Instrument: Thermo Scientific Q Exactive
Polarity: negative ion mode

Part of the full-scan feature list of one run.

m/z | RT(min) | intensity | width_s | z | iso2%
130.087 | 1.34 | 1.0e6 | 20 | 1 | -
115.040 | 1.34 | 5.2e5 | 31 | - | -
116.072 | 1.35 | 5.4e5 | 21 | 1 | -
75.008 | 1.36 | 1.0e6 | 33 | 1 | 8
339.200 | 2.04 | 5.5e5 | 8 | 1 | 5
485.282 | 2.04 | 4.7e5 | 8 | 1 | 5
172.991 | 2.05 | 4.6e5 | 9 | 1 | 4
311.169 | 2.07 | 1.6e6 | 8 | 1 | 4
325.184 | 2.07 | 1.4e6 | 8 | 1 | 4
297.153 | 2.08 | 6.2e5 | 8 | 1 | 4
248.023 | 2.40 | 4.4e6 | 26 | 1 | 4
303.233 | 2.41 | 7.1e5 | 5 | 1 | 2
283.264 | 2.43 | 4.3e7 | 6 | 1 | 2
281.248 | 2.44 | 2.0e6 | 5 | 1 | -
255.364 | 2.44 | 5.4e5 | 3 | - | -
182.046 | 2.44 | 5.1e5 | 9 | 1 | -
279.233 | 2.45 | 1.2e6 | 5 | 1 | -
255.233 | 2.47 | 7.7e7 | 5 | 1 | 1
447.134 | 2.47 | 6.7e5 | 5 | 1 | -
315.254 | 2.47 | 5.0e5 | 5 | 1 | 8
227.201 | 2.51 | 4.3e6 | 5 | 1 | -
529.462 | 2.52 | 4.8e6 | 8 | 1 | 7
679.317 | 2.52 | 7.3e5 | 7 | 1 | 8
293.176 | 2.53 | 3.3e6 | 5 | 1 | 1
129.055 | 2.54 | 1.7e6 | 7 | 1 | -
695.311 | 2.56 | 2.6e6 | 7 | 1 | 8
627.520 | 2.56 | 8.7e5 | 8 | 1 | 8
199.170 | 2.57 | 1.6e6 | 5 | 1 | -
233.154 | 2.57 | 5.0e5 | 6 | - | -
167.037 | 2.61 | 4.7e5 | 4 | - | -
265.181 | 2.62 | 7.7e5 | 5 | 1 | -
205.159 | 2.63 | 1.9e7 | 6 | 1 | 1
396.348 | 2.66 | 2.2e6 | 5 | 1 | 4
149.009 | 2.66 | 1.2e6 | 7 | - | -
171.139 | 2.66 | 7.1e5 | 6 | 1 | -
165.040 | 2.67 | 7.8e6 | 9 | 1 | 6
297.047 | 2.67 | 4.8e6 | 8 | 1 | 12
447.063 | 2.67 | 1.1e6 | 10 | - | -
367.212 | 2.67 | 8.0e5 | 6 | 1 | -
166.040 | 2.67 | 7.4e5 | 9 | 1 | 3
313.078 | 2.68 | 1.9e7 | 6 | 1 | 13
373.045 | 2.68 | 4.4e6 | 6 | 1 | 16
314.078 | 2.68 | 3.5e6 | 5 | 1 | 9
91.022 | 2.68 | 2.3e6 | 4 | - | -
298.046 | 2.68 | 8.9e5 | 9 | 1 | 10
433.066 | 2.68 | 5.9e5 | 5 | - | -
445.353 | 2.69 | 2.4e6 | 7 | 1 | -
371.066 | 2.70 | 1.1e6 | 7 | 1 | 18
311.295 | 2.70 | 4.8e5 | 8 | 1 | -
434.265 | 2.71 | 4.9e6 | 6 | 1 | 3
374.245 | 2.71 | 4.6e6 | 7 | 1 | -
439.224 | 2.71 | 2.2e6 | 7 | 1 | 2
417.051 | 2.71 | 1.9e6 | 4 | 1 | 2
437.226 | 2.71 | 1.9e6 | 7 | 1 | -
359.047 | 2.71 | 1.6e6 | 6 | 1 | 14
299.026 | 2.71 | 1.6e6 | 7 | 1 | 11
119.017 | 2.71 | 1.4e6 | 35 | - | -
361.187 | 2.71 | 1.3e6 | 5 | 1 | 7
437.239 | 2.71 | 1.2e6 | 7 | 1 | -
301.166 | 2.71 | 7.8e5 | 6 | 1 | -
404.309 | 2.71 | 7.4e5 | 9 | 1 | -
417.322 | 2.72 | 2.4e8 | 8 | 1 | 3
420.296 | 2.72 | 2.5e6 | 7 | 1 | -
417.596 | 2.72 | 1.8e6 | 2 | 1 | -
80.916 | 2.73 | 6.3e6 | 11 | - | -
299.080 | 2.73 | 6.5e5 | 7 | - | -
521.170 | 2.73 | 5.5e5 | 7 | 1 | -
239.059 | 2.74 | 1.0e8 | 8 | 1 | 10
283.264 | 2.74 | 4.4e7 | 7 | 1 | 2
223.028 | 2.74 | 4.3e7 | 8 | 1 | 9
393.277 | 2.74 | 1.6e7 | 7 | 1 | 30
240.059 | 2.74 | 1.5e7 | 8 | 1 | 7
224.028 | 2.74 | 6.0e6 | 8 | 1 | 8
157.123 | 2.74 | 3.0e6 | 6 | 1 | -
403.306 | 2.74 | 3.0e6 | 9 | - | -
389.042 | 2.74 | 2.1e6 | 3 | - | -
417.591 | 2.74 | 1.6e6 | 6 | 1 | -
357.301 | 2.74 | 1.4e6 | 7 | 1 | -
723.594 | 2.74 | 5.8e5 | 4 | 1 | -
78.919 | 2.75 | 5.6e6 | 8 | - | -
417.047 | 2.75 | 1.5e6 | 5 | 1 | -
410.221 | 2.75 | 7.1e5 | 6 | 1 | 39
73.029 | 2.75 | 5.1e5 | 41 | - | -
389.047 | 2.76 | 3.3e6 | 5 | - | -
329.269 | 2.76 | 1.7e6 | 7 | 1 | -
695.563 | 2.76 | 1.4e6 | 4 | 1 | 12
392.265 | 2.76 | 1.3e6 | 7 | - | -
667.531 | 2.76 | 1.3e6 | 4 | 1 | 19
409.195 | 2.76 | 8.7e5 | 8 | 1 | 97
389.291 | 2.77 | 4.2e8 | 7 | 1 | 3
255.233 | 2.77 | 5.5e7 | 7 | 1 | 1
365.246 | 2.77 | 1.0e7 | 6 | 1 | 29
225.025 | 2.77 | 3.8e6 | 4 | 1 | -
389.534 | 2.77 | 3.5e6 | 4 | 1 | -
239.178 | 2.77 | 1.0e6 | 7 | 1 | -
687.578 | 2.77 | 6.4e5 | 6 | 1 | -
223.134 | 2.77 | 5.5e5 | 7 | 1 | -
659.546 | 2.77 | 5.4e5 | 6 | 1 | -
389.043 | 2.78 | 2.5e6 | 3 | 1 | -
143.107 | 2.79 | 5.8e5 | 4 | - | -
375.275 | 2.79 | 2.9e6 | 8 | 1 | 3
361.259 | 2.80 | 7.3e6 | 6 | 1 | 2
431.301 | 2.80 | 1.2e6 | 6 | 1 | -
413.197 | 2.80 | 1.2e6 | 7 | 1 | -
315.058 | 2.80 | 4.7e5 | 6 | - | -
473.217 | 2.81 | 1.1e7 | 6 | 1 | 5
449.173 | 2.81 | 8.8e5 | 6 | 1 | 38
227.201 | 2.81 | 6.8e5 | 8 | 1 | -
279.123 | 2.81 | 6.4e5 | 6 | 1 | -
101.024 | 2.83 | 2.9e6 | 6 | 1 | -
143.107 | 2.83 | 8.9e5 | 5 | 1 | -
202.051 | 2.83 | 4.7e5 | 5 | 1 | -
126.905 | 2.86 | 2.5e6 | 21 | - | -
169.098 | 2.86 | 7.6e5 | 5 | 1 | -
142.087 | 2.86 | 5.6e5 | 5 | 1 | -
433.316 | 2.86 | 5.1e5 | 5 | 1 | -
190.051 | 2.87 | 8.5e5 | 5 | 1 | -
174.056 | 2.87 | 7.0e5 | 5 | 1 | -
445.199 | 2.87 | 4.8e5 | 5 | 1 | -
135.045 | 2.88 | 6.1e5 | 11 | - | -
165.041 | 2.91 | 7.7e6 | 6 | 1 | 7
225.062 | 2.91 | 4.5e6 | 5 | 1 | 7
149.009 | 2.91 | 8.5e5 | 6 | 1 | -
166.040 | 2.91 | 8.2e5 | 5 | 1 | 3
226.061 | 2.92 | 4.8e5 | 6 | 1 | -
463.327 | 2.98 | 4.8e5 | 6 | 1 | 3
146.024 | 2.99 | 7.5e5 | 6 | 1 | -
101.061 | 3.08 | 6.6e5 | 8 | 1 | -
174.056 | 3.11 | 1.6e6 | 5 | 1 | -
159.056 | 3.14 | 6.9e5 | 4 | 1 | -
73.029 | 3.15 | 1.5e6 | 12 | 1 | -
75.008 | 3.15 | 7.8e5 | 30 | 1 | -
172.958 | 3.23 | 1.1e6 | 22 | - | -
154.947 | 3.23 | 5.3e5 | 23 | - | -
141.017 | 3.24 | 8.4e5 | 15 | 1 | -
114.936 | 3.29 | 6.9e5 | 20 | 1 | -
85.999 | 3.31 | 2.4e6 | 18 | 1 | -
142.917 | 3.32 | 5.2e5 | 24 | - | -
254.882 | 3.35 | 5.8e5 | 18 | - | -
252.884 | 3.35 | 5.8e5 | 19 | - | -
140.919 | 3.35 | 4.9e5 | 25 | - | -
158.124 | 3.48 | 5.2e5 | 10 | - | -
157.997 | 3.51 | 5.7e5 | 4 | - | -
283.264 | 3.55 | 2.7e6 | 16 | 1 | 2
155.061 | 3.55 | 6.3e5 | 36 | - | -
144.045 | 3.57 | 1.0e7 | 29 | 1 | -
159.064 | 3.57 | 5.0e6 | 31 | 1 | -
129.055 | 3.59 | 3.0e6 | 22 | 1 | -
158.061 | 3.60 | 4.6e7 | 30 | - | -
255.233 | 3.68 | 8.7e6 | 16 | - | -
256.236 | 3.71 | 1.5e6 | 15 | 1 | -
293.176 | 3.76 | 3.9e6 | 16 | 1 | 1
227.201 | 3.90 | 7.3e5 | 18 | 1 | -
213.051 | 3.91 | 1.4e6 | 26 | 1 | 1
199.170 | 4.09 | 9.7e5 | 16 | 1 | -
160.040 | 4.16 | 8.8e5 | 20 | 1 | -
186.103 | 4.19 | 6.8e5 | 207 | 1 | -
101.024 | 4.21 | 6.1e6 | 32 | 1 | 1
171.139 | 4.21 | 1.1e6 | 10 | 1 | -
169.098 | 4.24 | 1.5e6 | 9 | 1 | -
142.087 | 4.24 | 1.2e6 | 9 | 1 | -
166.051 | 4.24 | 5.7e5 | 7 | - | -
149.061 | 4.24 | 5.6e5 | 7 | 1 | -
190.051 | 4.26 | 8.3e6 | 7 | 1 | 3
157.123 | 4.26 | 6.8e6 | 6 | 1 | -
174.056 | 4.26 | 6.4e6 | 9 | 1 | -
121.029 | 4.26 | 5.4e6 | 15 | 1 | -
218.046 | 4.26 | 3.3e6 | 7 | 1 | -
135.045 | 4.26 | 2.4e6 | 12 | 1 | 2
130.066 | 4.26 | 2.0e6 | 9 | 1 | -
146.061 | 4.26 | 1.5e6 | 7 | 1 | -
136.040 | 4.26 | 7.2e5 | 9 | 1 | -
217.062 | 4.26 | 6.5e5 | 7 | 1 | -
254.022 | 4.26 | 4.7e5 | 6 | - | -
172.040 | 4.28 | 2.3e6 | 7 | 1 | -
143.108 | 4.28 | 2.2e6 | 9 | 1 | -
87.009 | 4.28 | 1.4e6 | 13 | 1 | -
171.056 | 4.28 | 1.3e6 | 13 | 1 | -
83.025 | 4.28 | 5.2e5 | 145 | - | -
145.041 | 4.31 | 1.2e6 | 7 | 1 | -
129.092 | 4.31 | 9.0e5 | 6 | 1 | -
116.050 | 4.31 | 8.4e5 | 7 | 1 | -
188.035 | 4.31 | 6.3e5 | 7 | 1 | -
241.073 | 4.33 | 5.3e6 | 6 | 1 | -
115.076 | 4.33 | 1.7e6 | 7 | 1 | -
219.077 | 4.33 | 1.6e6 | 6 | 1 | -
101.061 | 4.33 | 1.1e6 | 9 | 1 | -
152.035 | 4.33 | 1.0e6 | 6 | - | -
182.046 | 4.33 | 9.9e5 | 6 | - | -
265.075 | 4.33 | 6.7e5 | 7 | 1 | -
148.040 | 4.33 | 6.7e5 | 121 | - | -
247.120 | 4.33 | 5.0e5 | 6 | 1 | -
164.035 | 4.33 | 4.9e5 | 6 | - | -
95.025 | 4.36 | 9.0e6 | 6 | 1 | -
87.045 | 4.36 | 4.9e5 | 156 | - | -
114.936 | 4.38 | 5.1e5 | 99 | - | -
406.167 | 4.60 | 1.7e7 | 9 | 1 | 3
121.040 | 4.60 | 3.9e6 | 9 | 1 | -
119.017 | 4.60 | 2.5e6 | 54 | 1 | 4
216.078 | 4.60 | 6.0e5 | 46 | 1 | -
